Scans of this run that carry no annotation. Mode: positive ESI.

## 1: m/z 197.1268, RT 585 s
100.074:36 163.070:53 169.136:98 180.100:53 197.126:999

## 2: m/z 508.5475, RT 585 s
151.023:249 183.213:358 198.136:237 211.145:245 254.255:249 256.264:540 282.279:999 283.202:241 283.271:221 344.146:260

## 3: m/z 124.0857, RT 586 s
85.030:40 124.085:999

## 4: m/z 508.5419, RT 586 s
141.064:51 226.222:69 255.238:61 256.262:86 282.275:75 283.279:66 284.290:86 299.302:46 434.152:51 508.543:999

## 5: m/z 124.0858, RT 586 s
83.061:33 124.086:999

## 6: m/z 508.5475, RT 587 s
174.970:49 211.151:48 228.223:50 254.258:55 256.258:119 257.265:54 266.191:48 271.239:42 272.275:53 508.545:999

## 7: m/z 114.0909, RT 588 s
97.083:142 114.087:999

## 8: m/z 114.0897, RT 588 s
114.090:999

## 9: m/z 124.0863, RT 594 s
121.557:19 124.088:999

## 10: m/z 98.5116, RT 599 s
87.007:999 89.944:712

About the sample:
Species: Staphylococcus intermedius
Instrument: maXis
Sample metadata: medium: Tryptic Soy Broth; setting: healthy human skin isolate; material: bacterial culture supernatant extract; extract: methanol
Title: Staphylococcus healthy skin isolates
